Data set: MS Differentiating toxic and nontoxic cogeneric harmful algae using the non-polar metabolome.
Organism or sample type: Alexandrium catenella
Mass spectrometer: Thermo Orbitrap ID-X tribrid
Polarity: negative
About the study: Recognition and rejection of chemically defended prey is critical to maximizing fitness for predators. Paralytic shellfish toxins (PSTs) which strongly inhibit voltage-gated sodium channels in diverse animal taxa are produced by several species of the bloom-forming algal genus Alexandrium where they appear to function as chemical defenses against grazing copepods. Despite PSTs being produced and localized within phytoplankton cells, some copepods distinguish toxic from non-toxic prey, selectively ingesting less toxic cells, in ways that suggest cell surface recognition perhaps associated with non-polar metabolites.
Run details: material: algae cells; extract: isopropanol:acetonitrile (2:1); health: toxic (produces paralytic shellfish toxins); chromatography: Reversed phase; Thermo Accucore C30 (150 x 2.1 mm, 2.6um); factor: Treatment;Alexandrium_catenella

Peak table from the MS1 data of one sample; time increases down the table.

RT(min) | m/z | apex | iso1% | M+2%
0.05 | 336.859 | 3.4e5 | - | -
0.05 | 326.830 | 1.8e5 | - | -
0.06 | 482.790 | 6.9e4 | - | -
0.12 | 225.897 | 8.9e4 | - | -
0.12 | 215.869 | 1.8e5 | - | -
0.12 | 217.866 | 1.2e5 | - | -
0.12 | 349.944 | 8.6e4 | - | -
0.14 | 207.837 | 1.6e5 | - | -
0.14 | 257.820 | 8.2e4 | - | -
0.15 | 197.808 | 9.9e4 | - | -
0.16 | 168.836 | 9.2e4 | - | -
0.35 | 170.833 | 1.9e5 | - | -
0.35 | 172.830 | 1.2e5 | - | -
0.36 | 162.839 | 1.3e5 | - | -
0.64 | 173.926 | 7.8e4 | - | -
0.67 | 158.975 | 1.0e5 | - | -
0.69 | 209.834 | 4.2e5 | - | -
0.69 | 157.863 | 2.9e5 | - | -
0.69 | 299.867 | 2.4e5 | - | -
0.69 | 297.869 | 2.2e5 | - | -
0.69 | 219.846 | 2.2e5 | - | -
0.69 | 163.897 | 1.6e5 | - | -
0.69 | 221.843 | 1.5e5 | - | -
0.69 | 217.866 | 9.9e4 | - | -
0.69 | 168.836 | 1.4e5 | - | -
0.69 | 159.860 | 1.2e5 | - | -
0.70 | 345.130 | 4.2e5 | 10 | -
0.70 | 723.503 | 3.2e5 | 42 | -
0.71 | 330.917 | 3.8e5 | - | -
0.71 | 226.966 | 3.6e5 | - | -
0.71 | 340.946 | 2.3e5 | 31 | 35
0.71 | 275.958 | 2.2e5 | - | -
0.71 | 389.937 | 1.8e5 | - | -
0.71 | 184.927 | 1.7e5 | - | -
0.71 | 436.126 | 1.2e5 | - | -
0.71 | 516.084 | 9.3e4 | - | -
0.72 | 165.940 | 2.9e5 | 14 | -
0.72 | 289.949 | 2.6e5 | - | -
0.72 | 322.886 | 2.5e5 | 27 | -
0.72 | 274.964 | 1.9e5 | - | -
0.72 | 332.915 | 1.9e5 | - | -
0.72 | 215.033 | 1.7e5 | - | -
0.72 | 265.931 | 1.6e5 | - | -
0.72 | 390.934 | 1.0e5 | - | -
0.72 | 291.947 | 1.0e5 | - | -
0.72 | 939.642 | 9.7e4 | 63 | -
0.72 | 1187.505 | 8.7e4 | - | -
0.72 | 568.750 | 7.7e4 | - | -
0.72 | 716.474 | 7.5e4 | - | -
0.72 | 387.081 | 6.9e4 | - | -
0.73 | 222.969 | 2.2e5 | - | -
0.73 | 454.927 | 2.1e5 | 32 | -
0.73 | 152.973 | 1.4e5 | - | -
0.73 | 150.947 | 1.3e5 | - | -
0.73 | 228.807 | 1.2e5 | - | -
0.73 | 282.919 | 1.2e5 | - | -
0.73 | 494.826 | 1.2e5 | - | -
0.73 | 182.870 | 1.2e5 | - | -
0.73 | 152.944 | 1.1e5 | - | -
0.73 | 173.435 | 1.0e5 | - | -
0.73 | 390.873 | 1.0e5 | - | -
0.73 | 321.889 | 1.0e5 | - | -
0.73 | 393.901 | 9.8e4 | - | -
0.73 | 226.904 | 9.5e4 | - | -
0.73 | 514.884 | 7.4e4 | - | -
0.73 | 568.907 | 7.0e4 | - | -
0.73 | 570.747 | 6.9e4 | - | -
0.73 | 276.893 | 6.9e4 | - | -
0.73 | 507.882 | 6.9e4 | - | -
0.74 | 588.808 | 3.5e5 | 53 | 30
0.74 | 226.809 | 3.0e5 | - | -
0.74 | 434.869 | 2.9e5 | 34 | 98
0.74 | 357.853 | 2.6e5 | - | -
0.74 | 460.805 | 2.5e5 | - | -
0.74 | 594.842 | 2.1e5 | - | -
0.74 | 530.790 | 1.6e5 | - | -
0.74 | 585.814 | 1.5e5 | - | -
0.74 | 288.820 | 1.5e5 | 32 | 65
0.74 | 316.891 | 1.4e5 | - | -
0.74 | 548.851 | 1.4e5 | 52 | 106
0.74 | 283.915 | 1.3e5 | - | -
0.74 | 318.889 | 1.3e5 | - | -
0.74 | 225.813 | 1.2e5 | - | -
0.74 | 380.844 | 1.2e5 | - | -
0.74 | 512.886 | 1.2e5 | - | -
0.74 | 224.907 | 1.2e5 | - | -
0.74 | 340.789 | 1.1e5 | - | -
0.74 | 163.002 | 1.1e5 | - | -
0.74 | 486.855 | 9.2e4 | - | -
0.74 | 264.868 | 8.6e4 | - | -
0.74 | 300.846 | 8.4e4 | - | -
0.74 | 280.788 | 8.3e4 | - | -
0.74 | 330.761 | 8.0e4 | - | -
0.74 | 450.776 | 7.6e4 | - | -
0.74 | 495.826 | 7.2e4 | - | -
0.74 | 151.947 | 7.2e4 | - | -
0.74 | 445.742 | 7.1e4 | - | -
0.74 | 585.232 | 6.9e4 | - | -
0.75 | 462.802 | 4.2e5 | - | -
0.75 | 238.835 | 4.2e5 | 18 | 19
0.75 | 348.821 | 4.0e5 | 33 | 64
0.75 | 269.892 | 4.0e5 | 23 | 79
0.75 | 464.799 | 3.5e5 | 43 | 47
0.75 | 224.812 | 3.4e5 | - | -
0.75 | 587.811 | 2.6e5 | - | -
0.75 | 463.803 | 2.6e5 | - | -
0.75 | 576.781 | 2.2e5 | 58 | 85
0.75 | 558.878 | 1.9e5 | 55 | 65
0.75 | 476.826 | 1.8e5 | 50 | -
0.75 | 326.920 | 1.8e5 | 22 | 90
0.75 | 206.908 | 1.7e5 | - | -
0.75 | 296.851 | 1.6e5 | - | -
0.75 | 302.828 | 1.5e5 | - | -
0.75 | 442.744 | 1.5e5 | - | -
0.75 | 318.735 | 1.5e5 | - | -
0.75 | 338.792 | 1.4e5 | - | -
0.75 | 154.970 | 1.4e5 | - | -
0.75 | 416.809 | 1.3e5 | - | -
0.75 | 273.887 | 1.3e5 | - | -
0.75 | 606.868 | 1.3e5 | 55 | -
0.75 | 604.871 | 1.3e5 | - | -
0.75 | 444.741 | 1.3e5 | - | -
0.75 | 201.951 | 1.2e5 | - | -
0.75 | 538.822 | 1.2e5 | - | -
0.75 | 300.831 | 1.2e5 | - | -
0.75 | 378.847 | 1.1e5 | - | -
0.75 | 362.844 | 1.1e5 | - | -
0.75 | 566.753 | 1.1e5 | - | -
0.75 | 574.784 | 1.1e5 | - | -
0.75 | 456.768 | 1.0e5 | - | -
0.75 | 532.788 | 1.0e5 | - | -
0.75 | 464.894 | 1.0e5 | - | -
0.75 | 328.763 | 9.7e4 | - | -
0.75 | 191.922 | 9.3e4 | - | -
0.75 | 448.893 | 9.2e4 | - | -
0.75 | 184.868 | 9.1e4 | - | -
0.75 | 575.785 | 8.9e4 | - | -
0.75 | 528.793 | 8.6e4 | - | -
0.75 | 454.865 | 8.5e4 | - | -
0.75 | 388.719 | 8.0e4 | - | -
0.75 | 336.795 | 8.0e4 | - | -
0.75 | 276.793 | 7.6e4 | - | -
0.75 | 395.898 | 7.2e4 | - | -
0.75 | 299.850 | 7.1e4 | - | -
0.75 | 568.844 | 7.0e4 | - | -
0.75 | 567.753 | 7.0e4 | - | -
0.75 | 484.797 | 7.0e4 | - | -
0.75 | 378.690 | 7.0e4 | - | -
0.76 | 586.810 | 4.0e5 | - | -
0.76 | 320.889 | 3.6e5 | 22 | -
0.76 | 310.860 | 2.8e5 | 27 | 108
0.76 | 596.839 | 2.8e5 | 56 | 69
0.76 | 501.921 | 2.4e5 | - | -
0.76 | 584.813 | 2.4e5 | - | -
0.76 | 346.824 | 2.2e5 | - | -
0.76 | 426.838 | 1.8e5 | 33 | 52
0.76 | 452.773 | 1.8e5 | 47 | 79
0.76 | 298.849 | 1.7e5 | - | -
0.76 | 540.819 | 1.6e5 | 49 | 51
0.76 | 286.822 | 1.6e5 | - | -
0.76 | 173.435 | 1.4e5 | - | -
0.76 | 243.099 | 1.4e5 | - | -
0.76 | 320.732 | 1.3e5 | - | -
0.76 | 461.806 | 1.3e5 | - | -
0.76 | 388.876 | 1.2e5 | - | -
0.76 | 398.748 | 1.2e5 | - | -
0.76 | 502.857 | 1.2e5 | - | -
0.76 | 295.874 | 1.1e5 | - | -
0.76 | 424.840 | 1.1e5 | - | -
0.76 | 208.906 | 1.1e5 | - | -
0.76 | 304.826 | 1.1e5 | - | -
0.76 | 322.729 | 1.0e5 | - | -
0.76 | 438.864 | 1.0e5 | - | -
0.76 | 403.929 | 1.0e5 | - | -
0.76 | 331.918 | 1.0e5 | - | -
0.76 | 352.815 | 9.8e4 | - | -
0.76 | 324.883 | 9.7e4 | - | -
0.76 | 452.868 | 9.5e4 | - | -
0.76 | 580.776 | 8.7e4 | - | -
0.76 | 605.872 | 8.5e4 | - | -
0.76 | 406.780 | 8.2e4 | - | -
0.76 | 425.841 | 8.0e4 | - | -
0.76 | 174.839 | 7.8e4 | - | -
0.76 | 274.896 | 7.8e4 | - | -
0.76 | 278.791 | 7.8e4 | - | -
0.76 | 455.771 | 7.7e4 | - | -
0.76 | 382.841 | 7.1e4 | - | -
0.76 | 414.812 | 7.0e4 | - | -
0.76 | 386.722 | 6.8e4 | - | -
0.77 | 212.940 | 1.8e5 | - | -
0.77 | 222.815 | 1.7e5 | - | -
0.77 | 394.079 | 1.6e5 | - | -
0.77 | 595.843 | 1.5e5 | - | -
0.77 | 314.854 | 1.4e5 | - | -
0.77 | 267.926 | 1.1e5 | - | -
0.77 | 159.905 | 1.0e5 | - | -
0.77 | 175.969 | 1.0e5 | - | -
0.77 | 347.824 | 9.9e4 | - | -
0.77 | 290.950 | 9.6e4 | - | -
0.77 | 504.855 | 9.2e4 | - | -
